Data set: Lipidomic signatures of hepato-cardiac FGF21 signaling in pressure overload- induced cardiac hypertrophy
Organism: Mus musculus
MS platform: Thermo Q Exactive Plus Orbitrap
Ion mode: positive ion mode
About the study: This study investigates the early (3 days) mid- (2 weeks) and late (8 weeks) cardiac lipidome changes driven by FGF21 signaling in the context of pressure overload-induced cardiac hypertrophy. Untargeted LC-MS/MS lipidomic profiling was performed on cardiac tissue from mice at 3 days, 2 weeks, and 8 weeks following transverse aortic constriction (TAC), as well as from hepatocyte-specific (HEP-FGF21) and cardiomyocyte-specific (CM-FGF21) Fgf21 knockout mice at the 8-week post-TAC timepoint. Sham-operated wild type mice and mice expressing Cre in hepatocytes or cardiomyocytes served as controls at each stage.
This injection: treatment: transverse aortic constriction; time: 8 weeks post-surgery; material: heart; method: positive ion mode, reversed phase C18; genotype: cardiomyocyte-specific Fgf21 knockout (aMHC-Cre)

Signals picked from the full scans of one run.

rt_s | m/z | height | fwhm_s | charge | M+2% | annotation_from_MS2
891 | 599.5045 | 2.2e7 | 7 | 1 | - |
893 | 235.1918 | 3.7e6 | 13 | - | - |
902 | 918.7564 | 3.8e6 | 7 | - | - |
905 | 868.7406 | 3.7e6 | 5 | - | - | TG 52:6, C55H94O6 [M+NH4]+
905 | 601.5206 | 1.5e6 | 7 | - | - |
907 | 894.7563 | 1.8e7 | 6 | - | - |
909 | 944.7719 | 1.3e7 | 6 | 1 | - | TG 58:10, C61H98O6 [M+NH4]+
913 | 235.1919 | 4.2e6 | 20 | - | - |
918 | 920.7719 | 9.3e6 | 7 | - | - | TG 56:8, C59H98O6 [M+NH4]+
923 | 896.7715 | 1.7e8 | 7 | - | - | TG 54:6, C57H98O6 [M+NH4]+
923 | 870.7562 | 2.4e7 | 7 | 1 | - | TG 52:5, C55H96O6 [M+NH4]+
923 | 235.1919 | 5.0e6 | 16 | 1 | - |
925 | 921.7752 | 1.1e7 | 7 | - | - |
925 | 946.7875 | 8.7e6 | 7 | 1 | - |
925 | 1018.8455 | 5.7e6 | 11 | 1 | - |
925 | 962.8192 | 4.9e6 | 11 | 1 | - |
925 | 280.2133 | 1.8e6 | 200 | - | - |
929 | 162.1126 | 1.5e6 | 47 | - | - |
932 | 922.7875 | 1.1e7 | 5 | 1 | - | TG 56:7, C59H100O6 [M+NH4]+
932 | 948.8008 | 4.6e6 | 13 | 1 | - |
938 | 846.7563 | 9.4e6 | 7 | 1 | - | TG 50:3, C53H96O6 [M+NH4]+
939 | 898.7871 | 1.8e8 | 7 | 1 | - | TG 54:5, C57H100O6 [M+NH4]+
939 | 872.7718 | 1.7e8 | 5 | 1 | - |
939 | 203.1546 | 9.0e7 | 358 | 1 | - | C13H19N2+
939 | 235.1919 | 5.8e6 | 27 | - | - |
939 | 264.2183 | 4.7e6 | 74 | - | - |
939 | 221.1763 | 4.6e6 | 143 | - | - | C12H21N4+
939 | 186.1240 | 4.4e6 | 55 | - | - |
939 | 214.1552 | 4.3e6 | 224 | - | - |
939 | 1022.8757 | 2.7e6 | 12 | - | - |
939 | 200.1397 | 2.6e6 | 57 | - | - |
939 | 484.3850 | 2.2e6 | 357 | - | - |
941 | 922.7873 | 7.5e6 | 5 | - | - |
943 | 924.8030 | 3.9e6 | 14 | 1 | - |
948 | 177.1238 | 2.4e6 | 74 | - | - |
954 | 874.7873 | 1.0e8 | 5 | - | - |
954 | 264.2183 | 4.5e6 | 64 | - | - |
955 | 900.8028 | 6.9e7 | 7 | - | - |
955 | 440.3587 | 1.7e6 | 313 | - | - |
955 | 816.7206 | 1.5e6 | 11 | - | - |
962 | 162.1126 | 1.5e6 | 25 | - | - |
970 | 235.1919 | 4.4e6 | 38 | 1 | - |
989 | 162.1125 | 1.4e6 | 14 | - | - |
1011 | 162.1126 | 1.5e6 | 32 | - | - |
1018 | 264.2182 | 3.1e6 | 11 | - | - |
1041 | 264.2183 | 3.2e6 | 23 | - | - |
1041 | 162.1126 | 1.6e6 | 43 | - | - |
1062 | 162.1127 | 1.6e6 | 64 | - | - |
1066 | 259.2098 | 1.5e6 | 365 | - | - |
1075 | 296.2220 | 2.5e6 | 359 | - | - |
1076 | 235.1919 | 4.8e6 | 96 | - | - | C13H23N4+
1084 | 221.1762 | 4.2e6 | 37 | - | - | C12H21N4+
1096 | 285.2366 | 1.5e6 | 295 | - | - |
1098 | 212.1647 | 6.2e6 | 516 | - | - | C12H22NO2+
1098 | 296.2332 | 1.5e6 | 314 | - | - |
1099 | 174.1128 | 4.9e6 | 359 | - | - |
1103 | 221.1762 | 4.6e6 | 21 | - | - |
1110 | 221.1762 | 4.5e6 | 18 | - | - |
1114 | 198.1855 | 1.6e6 | 359 | - | - |
1116 | 258.2065 | 8.9e6 | 420 | - | - |
1116 | 244.1909 | 6.3e6 | 359 | - | - |
1116 | 557.3993 | 2.2e6 | 232 | - | - |
1116 | 311.1966 | 1.6e6 | 348 | - | - |
1119 | 224.1759 | 2.6e7 | 354 | - | - |
1119 | 347.2919 | 3.7e6 | 260 | 1 | - |
1119 | 307.2685 | 2.6e6 | 303 | - | - |
1119 | 236.1652 | 2.2e6 | 361 | - | - |
1119 | 543.3837 | 1.6e6 | 155 | - | - |
1119 | 215.1838 | 1.5e6 | 413 | - | - |
1121 | 184.1527 | 3.9e6 | 367 | - | - |
1121 | 277.2275 | 1.7e6 | 353 | - | - |
1121 | 205.1531 | 1.4e6 | 367 | - | - |
1123 | 252.1231 | 3.5e6 | 361 | - | - |
1123 | 170.1178 | 2.5e6 | 358 | - | - |
1124 | 224.1648 | 1.7e6 | 368 | - | - |
1128 | 306.2289 | 3.7e6 | 360 | - | - |
1128 | 293.2166 | 1.7e6 | 312 | - | - |
1130 | 225.1793 | 3.5e6 | 354 | - | - |
1130 | 332.2810 | 3.3e6 | 278 | 1 | - |
1130 | 156.1025 | 1.7e6 | 356 | - | - |
1132 | 292.2496 | 4.2e7 | 280 | 1 | - |
1132 | 176.1437 | 2.1e7 | 359 | 1 | - | C12H18N+
1132 | 162.1279 | 1.0e7 | 364 | - | - | C11H16N+
1132 | 234.1855 | 4.8e6 | 349 | - | - |
1132 | 220.1699 | 4.2e6 | 327 | - | - | C14H22NO+
1132 | 257.1861 | 3.5e6 | 342 | - | - |
1132 | 616.4641 | 2.8e6 | 361 | - | - | C30H66NO11+
1132 | 660.4904 | 2.7e6 | 361 | - | - |
1132 | 704.5167 | 2.6e6 | 359 | - | - |
1132 | 298.2489 | 2.4e6 | 318 | - | - |
1132 | 748.5430 | 2.3e6 | 297 | - | - |
1132 | 297.1809 | 1.7e6 | 365 | - | - |
1132 | 216.1597 | 1.7e6 | 346 | - | - |
1133 | 306.2652 | 1.4e7 | 323 | - | - |
1133 | 292.2133 | 9.6e6 | 360 | - | - |
1133 | 206.1542 | 4.3e6 | 351 | - | - |
1133 | 572.4377 | 2.8e6 | 359 | 1 | - | C28H62NO10+
1133 | 528.4117 | 2.4e6 | 359 | - | - |
1133 | 333.2762 | 2.4e6 | 244 | - | - |
1133 | 297.2173 | 2.2e6 | 343 | - | - |
